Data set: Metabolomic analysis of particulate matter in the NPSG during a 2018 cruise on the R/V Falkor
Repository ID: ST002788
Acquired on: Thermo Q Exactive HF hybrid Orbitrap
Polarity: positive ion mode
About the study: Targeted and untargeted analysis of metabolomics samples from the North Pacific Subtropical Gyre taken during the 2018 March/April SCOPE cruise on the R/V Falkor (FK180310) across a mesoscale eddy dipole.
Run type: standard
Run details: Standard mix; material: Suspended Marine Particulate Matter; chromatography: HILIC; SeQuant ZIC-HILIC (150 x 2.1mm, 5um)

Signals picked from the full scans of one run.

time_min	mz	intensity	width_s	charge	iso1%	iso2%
16.03	226.021	3.9e5	380	-	-	-
16.06	170.068	1.3e6	20	2	16	-
16.06	114.092	4.3e5	14	-	-	-
16.18	122.007	7.0e5	26	-	-	-
16.23	123.081	4.7e5	4	-	-	-
16.23	114.092	4.0e5	11	-	-	-
16.48	118.065	3.2e5	36	-	-	-
16.62	122.007	6.1e5	23	-	-	-
16.62	118.035	4.3e5	57	-	-	-
16.71	166.046	2.1e6	78	-	-	-
16.74	74.097	9.2e5	427	-	-	-
16.77	97.065	3.2e5	30	-	-	-
16.78	123.081	5.2e5	33	-	-	-
16.81	61.040	8.2e5	218	-	-	-
16.83	123.081	5.3e5	11	-	-	-
16.83	114.092	4.2e5	34	-	-	-
16.84	118.065	4.1e5	80	-	-	-
16.84	159.016	3.3e5	377	-	-	-
16.87	82.014	4.5e6	398	1	3	18
16.92	92.037	3.9e5	154	-	-	-
16.98	114.092	4.3e5	14	-	-	-
17.01	158.015	1.2e6	377	-	-	-
17.01	140.004	1.1e6	378	-	-	-
17.01	123.081	5.5e5	22	-	-	-
17.01	142.002	3.3e5	343	-	-	-
17.28	114.092	4.0e5	4	-	-	-
17.31	122.007	6.7e5	82	-	-	-
17.37	175.119	1.1e6	22	1	7	-
17.46	142.054	3.7e5	400	-	-	-
17.61	123.081	4.6e5	25	-	-	-
17.73	166.046	1.5e6	18	-	-	-
18.08	123.081	4.0e5	14	-	-	-
18.14	114.092	3.9e5	18	-	-	-
18.19	123.081	4.5e5	115	-	-	-
18.20	166.046	1.8e6	23	-	-	-
18.20	122.007	7.5e5	41	-	-	-
18.20	160.013	3.9e5	378	-	-	-
18.20	118.065	3.2e5	12	-	-	-
18.26	114.092	4.1e5	8	-	-	-
18.28	166.046	1.7e6	160	-	-	-
18.28	118.065	3.2e5	10	-	-	-
18.38	141.051	9.2e6	665	1	13	-
18.38	155.982	9.4e5	383	-	-	-
18.38	231.983	3.1e5	371	-	-	-
18.46	118.035	4.9e5	142	-	-	-
18.47	61.040	7.5e5	155	-	-	-
18.61	114.092	4.2e5	30	-	-	-
18.61	227.018	4.1e5	381	-	-	-
18.99	114.092	4.2e5	21	-	-	-
19.17	143.049	1.4e6	665	-	-	-
19.18	139.018	3.1e6	399	-	-	-
19.39	114.092	4.1e5	7	-	-	-
19.47	114.092	4.2e5	5	-	-	-
19.64	118.065	3.2e5	95	-	-	-
20.12	123.081	3.8e5	66	-	-	-
20.21	114.092	4.2e5	33	-	-	-
20.38	114.092	4.5e5	8	-	-	-
20.38	118.065	3.2e5	25	-	-	-
20.57	97.992	3.1e6	400	-	-	-
20.72	100.025	4.9e6	387	1	13	16
20.75	118.035	5.9e5	112	-	-	-
20.77	237.987	4.5e5	113	-	-	-
20.91	80.980	5.0e5	21	-	-	-
20.92	178.963	4.7e5	13	-	-	-
20.92	222.953	3.6e5	14	-	-	-
20.95	122.007	7.2e6	21	1	2	15
20.95	123.007	9.5e5	21	1	7	-
20.95	219.989	7.9e5	13	-	-	-
20.95	137.984	5.2e5	23	-	-	-
20.95	220.920	3.4e5	12	-	-	-
20.95	260.912	3.3e5	11	-	-	-
20.97	244.935	1.2e6	13	1	26	29
20.97	163.033	8.2e5	25	1	12	15
21.00	120.972	7.7e6	28	1	12	14
21.00	350.899	1.0e6	17	-	-	-
21.00	161.999	6.9e5	21	-	-	-
21.00	96.958	6.7e5	23	-	-	-
21.00	218.955	4.9e5	14	-	-	-
21.00	203.956	3.3e5	25	-	-	-
21.01	284.927	1.4e6	16	1	26	27
21.01	482.842	5.4e5	24	-	-	-
21.04	186.944	1.5e7	37	1	13	14
21.04	228.934	1.6e6	36	-	-	-
21.04	162.929	1.0e6	28	-	-	-
21.04	136.950	4.6e5	20	-	-	-
21.06	160.965	5.3e5	26	-	-	-
21.07	202.922	1.9e6	36	-	-	-
21.07	416.871	7.7e5	19	-	-	-
21.09	424.851	1.3e6	34	-	-	-
21.09	268.893	1.1e6	37	-	-	-
21.10	226.936	1.1e7	36	1	12	-
21.10	294.906	1.6e6	34	-	-	-
21.10	548.815	4.0e5	22	-	-	-
21.10	294.952	3.4e5	33	-	-	-
21.13	272.970	4.5e5	34	-	-	-
21.16	252.916	9.1e5	36	-	-	-
21.16	118.086	7.2e5	30	-	-	-
21.17	292.908	1.1e7	34	1	13	-
21.17	332.901	1.6e6	33	-	-	-
21.17	360.877	1.0e6	33	-	-	-
21.17	308.886	8.8e5	33	-	-	-
21.17	414.850	3.5e5	31	-	-	-
21.19	358.880	7.4e6	33	-	-	-
21.19	398.873	4.5e6	32	-	-	-
21.19	530.815	2.7e6	31	1	27	-
21.19	372.893	9.0e5	30	1	19	-
21.19	266.929	4.7e5	33	-	-	-
21.19	637.780	4.5e5	29	-	-	-
21.25	374.858	7.3e5	32	-	-	-
21.25	571.811	4.2e5	28	-	-	-
21.26	382.867	3.8e5	17	-	-	-
21.26	455.845	3.5e5	12	-	-	-
21.29	676.773	1.2e6	26	1	20	36
21.29	532.814	5.9e5	28	-	-	-
21.29	572.806	5.5e5	26	-	-	-
21.29	402.868	4.9e5	13	-	-	-
21.29	579.865	3.8e5	18	-	-	-
21.31	128.954	3.3e8	30	1	1	1
21.31	234.918	8.6e7	28	1	2	-
21.31	168.946	4.2e7	29	-	-	-
21.31	570.847	5.6e6	22	-	-	-
21.31	464.845	5.2e6	31	-	-	-
21.31	212.936	4.8e6	30	-	-	-
21.31	252.928	4.1e6	25	-	-	-
21.31	610.866	3.8e6	23	-	-	-
21.31	274.936	2.7e6	29	-	-	-
21.31	676.811	2.6e6	22	1	15	-
21.31	570.808	2.3e6	28	-	-	-
21.31	614.813	2.1e6	19	-	-	-
21.31	636.785	2.0e6	28	-	-	-
21.31	778.830	1.9e6	22	-	-	-
21.31	275.914	1.7e6	26	-	-	-
21.31	359.881	1.2e6	33	-	-	-
21.31	590.856	1.0e6	19	1	15	-
21.31	612.837	9.5e5	19	-	-	-
21.31	663.848	9.2e5	19	-	-	-
21.31	504.837	9.0e5	29	-	-	-
21.31	399.874	8.0e5	30	-	-	-
21.31	381.878	7.7e5	22	-	-	-
21.31	477.840	7.4e5	25	-	-	-
21.31	342.886	7.2e5	24	-	-	-
21.31	528.855	6.6e5	19	-	-	-
21.31	403.886	6.4e5	23	-	-	-
21.31	749.801	6.3e5	20	-	-	-
21.31	717.833	6.0e5	19	1	38	-
21.31	791.792	5.9e5	19	-	-	-
21.31	549.869	5.3e5	23	-	-	-
21.31	487.869	4.9e5	19	-	-	-
21.31	465.887	4.9e5	23	-	-	-
21.31	442.863	4.7e5	28	-	-	-
21.31	687.800	4.1e5	16	-	-	-
21.31	425.853	3.3e5	30	-	-	-
21.32	727.820	1.8e6	18	-	-	-
21.32	466.842	1.1e6	30	-	-	-
21.32	581.837	8.8e5	19	1	14	-
21.32	844.773	6.8e5	19	-	-	-
21.32	448.851	4.0e5	23	-	-	-
21.32	802.781	4.0e5	17	-	-	-
21.32	128.576	3.6e5	23	-	-	-
21.32	129.333	3.4e5	23	-	-	-
21.35	831.812	4.8e5	16	1	27	-
21.35	656.800	4.5e5	16	-	-	-
21.35	633.349	3.9e5	12	-	-	-
21.37	665.819	8.9e5	19	-	-	-
21.38	601.847	1.5e6	19	-	-	-
21.38	444.854	6.9e5	22	-	-	-
21.38	718.800	6.2e5	18	-	-	-
21.38	435.855	4.9e5	14	-	-	-
21.38	499.829	4.8e5	16	-	-	-
21.38	813.773	4.1e5	17	-	-	-
21.38	638.779	3.8e5	27	-	-	-
21.40	274.910	6.7e7	26	-	-	-
21.40	340.882	3.4e7	24	1	4	-
21.40	380.875	2.0e7	23	-	-	-
21.40	318.900	1.8e7	26	1	4	2
21.40	296.918	1.4e7	28	1	4	2
21.40	446.846	1.3e7	22	1	5	-
21.40	402.882	1.1e7	24	-	-	-
21.40	380.900	8.6e6	26	1	6	-
21.40	424.865	8.3e6	22	-	-	-
21.40	486.865	7.6e6	22	-	-	-
21.40	464.883	7.6e6	23	-	-	-
21.40	548.865	6.9e6	22	-	-	-
21.40	486.839	6.8e6	22	-	-	-
21.40	632.848	6.2e6	22	1	10	-
21.40	208.939	6.1e6	26	-	-	-
21.40	716.830	5.1e6	21	-	-	-
21.40	654.830	4.4e6	20	1	10	4
21.40	314.903	4.2e6	23	-	-	-
21.40	800.812	4.0e6	20	1	11	-
21.40	508.847	3.8e6	23	1	8	-
21.40	694.848	3.1e6	24	1	13	6
21.40	358.918	3.0e6	25	1	8	-
21.40	738.812	2.7e6	20	1	12	-
21.40	420.867	2.2e6	22	1	6	-
21.40	592.803	2.0e6	20	1	8	-
21.40	674.839	1.9e6	19	1	12	-
21.40	358.893	1.9e6	22	-	-	-
21.40	884.794	1.8e6	19	-	-	-
21.40	685.829	1.4e6	20	1	24	-
